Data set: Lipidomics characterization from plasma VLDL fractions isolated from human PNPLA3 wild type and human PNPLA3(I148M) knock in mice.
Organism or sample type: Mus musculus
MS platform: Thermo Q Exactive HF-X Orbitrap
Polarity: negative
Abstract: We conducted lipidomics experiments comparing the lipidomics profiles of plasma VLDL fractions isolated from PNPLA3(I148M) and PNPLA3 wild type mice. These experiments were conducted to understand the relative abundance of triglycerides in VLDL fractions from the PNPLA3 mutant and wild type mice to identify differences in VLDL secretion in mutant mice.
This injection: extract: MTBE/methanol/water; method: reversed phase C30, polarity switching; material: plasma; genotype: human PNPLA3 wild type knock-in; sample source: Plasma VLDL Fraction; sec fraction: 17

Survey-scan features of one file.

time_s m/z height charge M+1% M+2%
1004 230.098 9.1e4 - - -
1004 262.990 8.0e4 - - -
1004 467.948 7.3e4 - - -
1005 304.915 9.9e4 - - -
1005 642.807 7.4e4 - - -
1005 285.909 7.1e4 - - -
1006 471.943 9.3e4 - - -
1006 540.509 9.2e4 - - -
1006 249.119 9.1e4 - - -
1006 743.596 8.8e4 - - -
1006 288.936 7.1e4 - - -
1006 541.484 7.0e4 - - -
1007 497.459 1.0e5 - - -
1007 485.420 8.5e4 - - -
1007 203.060 7.3e4 - - -
1008 250.160 1.0e5 - - -
1008 216.118 8.7e4 - - -
1008 349.875 7.3e4 - - -
1009 262.124 8.0e4 - - -
1009 345.983 6.5e4 - - -
1010 652.829 9.9e4 - - -
1010 313.047 8.9e4 - - -
1010 640.811 8.0e4 - - -
1010 602.854 5.7e4 - - -
1010 357.116 9.7e4 - - -
1010 610.843 8.4e4 - - -
1010 457.167 6.5e4 - - -
1011 356.902 8.5e4 - - -
1011 425.401 8.0e4 - - -
1011 264.934 7.7e4 - - -
1012 553.522 8.9e4 - - -
1012 482.958 8.4e4 - - -
1012 584.533 7.3e4 - - -
1012 466.945 7.0e4 - - -
1012 793.629 7.0e4 - - -
1013 329.159 8.6e4 - - -
1013 551.541 7.9e4 - - -
1013 208.049 6.1e4 - - -
1014 248.730 1.4e5 - - -
1015 248.937 1.2e5 - - -
1015 656.823 1.2e5 - - -
1015 731.623 1.1e5 - - -
1015 472.936 7.1e4 - - -
1015 454.436 6.8e4 - - -
1016 525.490 1.0e5 - - -
1016 229.108 5.3e4 - - -
1017 369.103 1.2e5 - - -
1017 701.586 8.6e4 - - -
1017 346.997 8.5e4 - - -
1017 362.942 1.1e5 - - -
1018 224.951 1.4e5 - - -
1018 550.945 9.9e4 - - -
1018 500.907 6.1e4 - - -
1018 634.884 6.1e4 - - -
1018 590.899 5.9e4 - - -
1019 858.680 2.3e5 1 36 -
1019 301.115 9.8e4 - - -
1019 428.102 6.2e4 - - -
1020 762.604 6.3e4 - - -
1022 552.942 7.3e4 - - -
1023 238.008 1.2e5 - - -
1024 250.981 1.4e5 - - -
1024 285.909 1.2e5 - - -
1024 794.951 8.8e4 - - -
1024 262.990 7.9e4 - - -
1024 425.400 6.8e4 - - -
1024 525.471 9.8e4 - - -
1024 314.109 7.4e4 - - -
1025 248.829 1.1e5 - - -
1025 284.943 7.1e4 - - -
1025 239.903 5.9e4 - - -
1026 362.876 1.6e5 - - -
1026 216.118 8.3e4 - - -
1026 427.971 8.2e4 - - -
1026 772.959 6.0e4 - - -
1026 411.385 5.4e4 - - -
1027 693.653 1.6e5 - - -
1027 840.946 1.0e5 - - -
1027 356.901 9.9e4 - - -
1027 218.078 9.3e4 - - -
1027 731.621 9.1e4 - - -
1027 827.598 8.9e4 - - -
1027 349.875 7.5e4 - - -
1027 238.932 6.3e4 - - -
1028 280.090 1.0e5 - - -
1028 703.592 1.0e5 - - -
1028 455.412 9.1e4 - - -
1028 266.911 6.6e4 - - -
1029 582.909 1.1e5 - - -
1029 554.874 1.0e5 - - -
1029 342.054 8.1e4 - - -
1029 399.960 6.9e4 - - -
1029 658.820 6.6e4 - - -
1029 762.604 6.4e4 - - -
1029 404.095 6.1e4 - - -
1030 472.936 8.1e4 - - -
1030 278.111 8.1e4 - - -
1030 582.883 7.0e4 - - -
1031 454.436 6.2e4 - - -
1031 758.942 6.6e4 - - -
1032 536.864 1.1e5 - - -
1032 414.125 8.9e4 - - -
1032 386.130 7.6e4 - - -
1033 249.118 8.8e4 - - -
1033 227.028 7.0e4 - - -
1034 250.160 8.7e4 - - -
1034 344.091 6.8e4 - - -
1035 496.483 8.5e4 - - -
1036 497.440 8.8e4 - - -
1036 484.955 8.8e4 - - -
1037 552.943 8.7e4 - - -
1037 315.082 7.7e4 - - -
1037 329.159 7.4e4 - - -
1037 719.587 6.4e4 - - -
1037 427.157 5.8e4 - - -
1037 428.102 5.5e4 - - -
1038 569.515 6.8e4 - - -
1038 500.907 6.3e4 - - -
1038 203.060 6.0e4 - - -
1039 224.951 1.5e5 - - -
1039 300.082 1.0e5 - - -
1039 652.829 8.6e4 - - -
1039 375.164 6.7e4 - - -
1039 565.557 5.4e4 - - -
1039 243.060 1.4e5 - - -
1039 541.483 8.8e4 - - -
1040 257.125 7.2e4 - - -
1041 304.915 1.0e5 - - -
1041 313.047 9.7e4 - - -
1041 229.108 6.6e4 - - -
1042 469.782 2.0e5 - - -
1042 498.786 1.8e5 - - -
1042 232.932 1.1e5 - - -
1042 317.966 9.1e4 - - -
1042 731.623 8.7e4 - - -
1042 285.909 8.3e4 - - -
1042 247.983 6.4e4 - - -
1043 209.927 5.9e4 - - -
1044 455.152 1.1e5 - - -
1044 719.588 8.2e4 - - -
1044 208.049 7.4e4 - - -
1045 482.958 1.1e5 - - -
1045 550.881 8.8e4 - - -
1046 640.810 8.1e4 - - -
1046 372.127 7.8e4 - - -
1046 278.111 7.5e4 - - -
1046 624.860 6.5e4 - - -
1046 642.808 8.3e4 - - -
1047 399.960 7.9e4 - - -
1048 612.564 8.8e4 - - -
1048 602.854 5.8e4 - - -
1049 224.950 1.6e5 - - -
1049 610.842 7.6e4 - - -
1050 705.577 1.2e5 - - -
1050 294.179 1.0e5 - - -
1051 840.947 9.7e4 - - -
1051 512.478 9.5e4 - - -
1051 292.090 8.0e4 - - -
1051 346.998 7.8e4 - - -
1052 230.041 8.1e4 - - -
1052 356.901 7.7e4 - - -
1052 414.125 7.4e4 - - -
1052 314.109 6.7e4 - - -
1052 467.948 6.1e4 - - -
1052 568.540 5.4e4 - - -
1052 345.983 5.3e4 - - -
1053 497.440 7.0e4 - - -
1053 762.603 9.9e4 - - -
1053 510.497 7.9e4 - - -
1053 264.934 6.3e4 - - -
1054 482.467 1.3e5 - - -
1054 301.115 1.1e5 - - -
1054 709.648 1.1e5 - - -
1054 497.459 8.6e4 - - -
1055 404.095 6.8e4 - - -
1055 244.107 6.8e4 - - -
1055 493.463 5.5e4 - - -
1057 660.710 2.1e5 - - -
1057 301.525 7.5e4 - - -
1058 569.514 9.1e4 - - -
1058 247.794 8.3e4 - - -
1058 317.083 7.9e4 - - -
1059 468.451 1.1e5 - - -
1059 231.110 1.0e5 - - -
1059 208.073 9.3e4 - - -
1059 371.902 9.2e4 - - -
1059 203.060 6.5e4 - - -
1060 238.008 1.0e5 - - -
1060 306.920 9.5e4 - - -
1060 920.953 8.5e4 - - -
1060 399.960 8.5e4 - - -
1060 509.798 2.2e5 - - -
1060 225.897 2.2e5 - - -
1060 497.790 2.1e5 - - -
1060 558.837 1.8e5 - - -
1060 537.769 1.8e5 - - -
1060 541.789 1.7e5 - - -
1060 983.841 1.3e5 - - -
1060 317.966 1.3e5 - - -
1060 367.907 1.1e5 - - -
1060 247.984 9.3e4 - - -
1060 344.091 7.5e4 - - -
1060 513.795 7.1e4 - - -
1060 640.811 7.1e4 - - -
1061 612.564 6.8e4 - - -
1062 229.937 1.1e5 - - -
1062 427.972 8.1e4 - - -
1063 390.871 1.9e5 - - -
1063 232.932 1.8e5 - - -
1063 568.773 1.8e5 - - -
1063 543.782 1.7e5 - - -
1063 551.845 1.7e5 - - -
1063 536.795 1.3e5 - - -
1063 203.021 1.2e5 - - -
1063 260.916 9.6e4 - - -
1063 235.919 8.6e4 - - -
1063 215.868 8.4e4 - - -
1063 533.775 8.4e4 - - -
1063 457.167 5.4e4 - - -
1065 236.930 1.4e5 - - -
1065 550.945 9.4e4 - - -
1065 288.936 7.3e4 - - -
1065 743.595 7.2e4 - - -
1065 690.957 6.9e4 - - -
1067 357.116 1.2e5 - - -
1067 414.125 9.8e4 - - -
1067 231.049 9.1e4 - - -
1067 736.586 5.6e4 - - -
1068 287.070 1.0e5 - - -
1068 652.830 8.4e4 - - -
1068 400.109 5.7e4 - - -
1069 497.440 7.3e4 - - -
1069 230.098 5.9e4 - - -
1070 386.130 7.8e4 - - -
1070 239.903 7.3e4 - - -
1070 250.160 6.3e4 - - -
1071 317.966 6.9e4 - - -
1072 313.047 9.8e4 - - -
1072 425.401 8.5e4 - - -
1072 772.959 7.1e4 - - -
1074 457.389 8.7e4 - - -
1074 455.412 7.9e4 - - -
1074 266.910 6.4e4 - - -
1075 550.880 8.4e4 - - -
1075 719.588 9.8e4 - - -
1075 536.864 8.2e4 - - -
1075 1029.871 7.2e4 - - -
1075 411.385 6.9e4 - - -
1075 524.513 6.0e4 - - -
1076 249.010 1.4e5 - - -
1076 762.603 9.4e4 - - -
1077 200.919 1.2e5 - - -
1077 358.087 9.4e4 - - -
1077 991.902 8.5e4 - - -
1077 582.883 7.5e4 - - -
1077 229.108 7.1e4 - - -
1078 1079.861 1.4e5 - - -
1078 349.875 7.5e4 - - -
1078 250.964 7.2e4 - - -
1079 731.623 8.4e4 - - -
1079 212.988 7.4e4 - - -
1080 692.621 1.3e5 - - -
1080 249.214 1.1e5 - - -
1080 202.918 1.0e5 - - -
1080 500.907 8.3e4 - - -
1080 484.447 6.3e4 - - -
1081 455.411 9.1e4 - - -
1081 550.945 7.7e4 - - -
1081 634.883 6.1e4 - - -
1081 241.095 5.7e4 - - -
1081 227.115 5.5e4 - - -
1082 525.490 1.4e5 - - -
1082 540.858 9.9e4 - - -
1082 582.909 8.6e4 - - -
1082 840.947 9.9e4 - - -
1082 597.546 9.6e4 - - -
1082 414.125 9.4e4 - - -
1082 690.956 8.8e4 - - -
1082 375.164 7.1e4 - - -
1082 397.369 6.5e4 - - -
1083 524.514 8.4e4 - - -
1083 736.585 8.0e4 - - -
1084 552.943 9.2e4 - - -
1084 314.109 6.5e4 - - -
1085 396.892 6.1e4 - - -
1086 208.073 8.9e4 - - -
1086 250.160 8.7e4 - - -
1086 244.107 7.6e4 - - -
1086 540.924 6.8e4 - - -
1087 346.997 7.6e4 - - -
1087 713.621 7.2e4 - - -
1087 300.977 6.7e4 - - -
1087 439.889 6.4e4 - - -
1088 227.028 8.0e4 - - -
1088 471.944 7.8e4 - - -
1088 266.910 6.9e4 - - -
1089 455.152 9.9e4 - - -
1089 579.573 9.9e4 - - -
1089 386.130 7.8e4 - - -
1089 249.119 9.5e4 - - -
1089 500.907 8.4e4 - - -
1089 315.082 8.4e4 - - -
1089 239.130 6.5e4 - - -
1089 466.945 6.4e4 - - -
1090 235.919 6.0e4 - - -
1091 514.894 1.1e5 - - -
1091 758.943 7.4e4 - - -
1091 228.964 6.0e4 - - -
1091 249.220 5.6e4 - - -
1092 427.157 6.3e4 - - -
1094 239.903 6.7e4 - - -
1095 262.990 7.8e4 - - -
1095 342.053 7.6e4 - - -
1095 743.596 6.7e4 - - -
1096 756.946 1.2e5 - - -
1096 597.546 8.2e4 - - -
1096 640.810 5.7e4 - - -
1097 362.942 1.0e5 - - -
1097 278.111 8.6e4 - - -
1097 346.998 8.2e4 - - -
1097 411.385 6.5e4 - - -
1097 374.907 6.4e4 - - -
1097 357.115 9.5e4 - - -
1097 652.829 7.5e4 - - -
1097 317.966 7.3e4 - - -
1097 244.107 6.3e4 - - -
1097 257.126 5.7e4 - - -
1098 557.834 2.4e5 - - -
1098 352.854 1.3e5 - - -
1098 498.786 1.1e5 - - -
1098 315.103 7.5e4 - - -
1098 658.820 6.9e4 - - -
1099 280.090 1.2e5 - - -
1099 230.097 1.0e5 - - -
1100 250.981 1.2e5 - - -
1100 568.893 8.8e4 - - -
1100 468.451 6.7e4 - - -
1101 482.467 1.2e5 - - -
1101 285.909 8.6e4 - - -
1101 640.596 7.9e4 - - -
1102 224.948 1.5e5 - - -
1102 496.483 1.2e5 - - -
1102 859.692 1.0e5 - - -
1102 457.167 9.6e4 - - -
1103 248.827 8.4e4 - - -
1104 623.599 1.2e5 - - -
1104 543.026 1.2e5 - - -
1104 287.070 1.0e5 - - -
1104 375.164 6.8e4 - - -
1104 428.102 8.9e4 - - -
1104 652.830 8.6e4 - - -
1104 253.089 8.1e4 - - -
1104 204.940 5.5e4 - - -
1105 238.932 1.1e5 - - -
1105 304.914 7.1e4 - - -
1105 235.919 6.7e4 - - -
1106 484.955 7.5e4 - - -
1106 840.946 7.3e4 - - -
1106 225.897 5.5e4 - - -
1107 262.990 8.4e4 - - -
1107 238.008 7.8e4 - - -
1108 292.090 8.4e4 - - -
1108 371.902 7.4e4 - - -
1108 231.049 7.1e4 - - -
1109 1079.860 1.6e5 - - -
1109 582.909 9.7e4 - - -
1109 552.545 6.8e4 - - -
1110 991.904 1.1e5 1 80 -
1110 287.070 1.0e5 - - -
1110 471.405 8.7e4 - - -
1111 248.949 2.3e5 - - -
1111 247.094 5.8e4 - - -
1111 731.623 1.0e5 - - -
1111 232.932 1.0e5 - - -
1111 250.964 8.2e4 - - -
1111 396.891 7.0e4 - - -
1111 344.091 6.2e4 - - -
1111 236.106 5.9e4 - - -
1112 346.998 1.1e5 - - -
1112 550.880 1.0e5 - - -
1112 497.459 9.3e4 - - -
1112 1029.870 8.9e4 - - -
1112 228.964 7.6e4 - - -
1112 542.486 7.3e4 - - -
1112 246.978 7.0e4 - - -
1112 361.148 6.7e4 - - -
1112 668.627 6.0e4 - - -
1112 570.517 5.6e4 - - -
1113 249.117 8.5e4 - - -
1113 514.921 7.9e4 - - -
1113 702.588 7.4e4 - - -
1113 586.838 6.2e4 - - -
1114 743.597 8.5e4 - - -
1114 576.883 6.3e4 - - -
1114 625.577 5.6e4 - - -
1115 772.957 8.8e4 - - -
1115 244.107 8.4e4 - - -
1115 345.983 6.9e4 - - -
1116 300.082 1.1e5 - - -
1116 264.934 1.0e5 - - -
